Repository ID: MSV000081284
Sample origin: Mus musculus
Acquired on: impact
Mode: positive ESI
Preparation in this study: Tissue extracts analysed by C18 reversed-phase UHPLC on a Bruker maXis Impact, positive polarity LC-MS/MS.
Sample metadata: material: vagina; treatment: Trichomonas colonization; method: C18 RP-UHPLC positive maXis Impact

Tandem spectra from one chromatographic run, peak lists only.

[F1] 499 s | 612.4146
283.2656 2
557.1609 3
612.4153 100

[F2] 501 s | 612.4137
283.2686 4
301.2157 22
311.3019 3
313.2007 3
557.1699 4
573.4177 3
609.3525 5
609.4095 4
610.3257 3
610.4060 4
612.4177 100

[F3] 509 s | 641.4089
283.2667 5
284.2649 2
297.2769 2
309.2789 2
311.2986 3
312.3016 2
339.2221 8
357.2278 3
392.8684 2
399.3638 2
638.3514 2
638.6146 2
639.3910 24
641.4100 100

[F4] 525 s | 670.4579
184.0759 3
283.2638 33
284.2707 10
311.2945 27
312.2990 9
667.4250 4
668.6231 18
670.4603 100

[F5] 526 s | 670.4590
117.0897 3
184.0784 3
283.2654 31
284.2639 8
311.2972 26
312.3013 9
668.6191 13
670.4587 100

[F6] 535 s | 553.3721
550.6349 32
551.6349 18
553.3716 100

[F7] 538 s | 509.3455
145.0997 12
507.2862 7
507.3335 7
509.3488 100

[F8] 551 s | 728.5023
146.9824 3
184.0734 19
233.1768 2
339.2905 3
361.2770 3
362.8561 3
480.8248 3
545.4572 3
668.5020 5
725.5016 5
725.8333 4
728.4992 100

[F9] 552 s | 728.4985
117.0923 2
146.9831 3
184.0741 19
339.2881 3
340.2968 2
362.2793 2
523.4659 2
542.5025 2
544.5032 2
545.4507 2
548.8148 2
550.7895 2
669.4430 2
685.4257 2
725.4985 5
725.8423 4
726.5136 4
728.4991 100

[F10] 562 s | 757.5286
146.9822 9
184.0742 100
185.0768 5
551.5105 3
573.4924 4
697.4769 6
698.4825 3
757.5238 38

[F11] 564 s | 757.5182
86.0963 4
146.9833 15
184.0745 100
185.0789 6
551.5102 4
573.4866 4
697.4750 6
757.5236 52

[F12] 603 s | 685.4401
184.0758 3
283.2632 5
297.2792 8
298.2850 4
311.2949 21
312.2985 5
398.3615 6
663.7717 4
682.6450 7
682.8029 3
683.1283 8
683.4485 6
683.6420 5
685.4376 100

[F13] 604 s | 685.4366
158.9696 2
184.0743 2
283.2647 4
297.2802 7
298.2908 2
311.2953 22
312.3008 5
398.3611 4
682.6351 8
682.7994 6
683.1266 7
683.4661 5
683.6315 6
683.8015 5
685.4369 100

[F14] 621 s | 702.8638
90.9770 7
129.9903 3
158.9647 18
226.9538 100
227.9571 4
265.9626 3
294.9392 5
362.9285 17
430.9137 4
699.4872 12
699.9829 3

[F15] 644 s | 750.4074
709.3797 100
710.3842 51
711.3810 52
712.3840 17

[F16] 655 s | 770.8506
90.9774 7
158.9644 14
226.9527 100
227.9551 6
265.9646 4
294.9403 8
362.9268 26
430.9144 12

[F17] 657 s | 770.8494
90.9767 7
158.9646 19
226.9525 100
265.9584 5
294.9399 7
362.9275 27
430.9174 15

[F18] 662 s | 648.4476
90.9773 9
158.9655 14
226.9518 42
242.9246 11
243.9405 9
265.9651 9
348.8974 8
362.9318 9
648.4424 100

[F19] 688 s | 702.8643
90.9764 7
158.9643 20
226.9522 100
227.9570 4
294.9385 4
362.9251 12
430.9149 5

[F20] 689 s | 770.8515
90.9763 6
158.9649 19
226.9526 100
227.9537 7
294.9388 9
362.9269 22
430.9126 15

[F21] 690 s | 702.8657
90.9772 5
158.9656 23
226.9522 100
227.9555 5
294.9404 5
362.9247 16
430.9156 8

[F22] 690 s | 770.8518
90.9763 4
158.9645 13
226.9524 100
265.9630 5
294.9392 8
362.9265 24
430.9143 14

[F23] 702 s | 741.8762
129.9879 24
158.9651 32
197.9753 9
226.9522 77
227.9544 7
265.9626 100
266.9618 5
333.9481 9
362.9277 11
401.9388 13
430.9091 5
599.5057 5

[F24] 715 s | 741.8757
90.9763 7
129.9895 16
158.9645 24
197.9768 15
200.9521 6
226.9527 74
265.9650 100
266.9670 7
294.9440 6
333.9484 5
362.9327 11
401.9396 13
430.9173 5
469.9241 7
599.5060 5

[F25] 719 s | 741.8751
90.9767 6
129.9886 20
158.9646 23
197.9754 6
226.9523 67
265.9630 100
268.9691 6
304.9782 5
333.9472 6
336.9268 5
362.9260 20
401.9389 17
430.9171 7
469.9268 9
599.4977 11
600.5046 6

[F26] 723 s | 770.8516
90.9775 6
158.9648 16
226.9124 4
226.9527 100
227.9554 5
265.9664 5
294.9402 11
362.9278 24
363.9227 3
430.9132 14

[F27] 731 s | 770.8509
90.9770 4
158.9655 18
226.9526 100
227.9572 4
294.9398 7
362.9272 26
430.9137 17
498.9012 3
709.5157 6
710.5174 3
768.5906 6

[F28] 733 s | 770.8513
90.9769 5
158.9655 17
184.0752 3
226.9524 100
227.9562 4
294.9403 8
362.9268 18
430.9133 12
709.5170 5
710.5140 4
768.5840 6
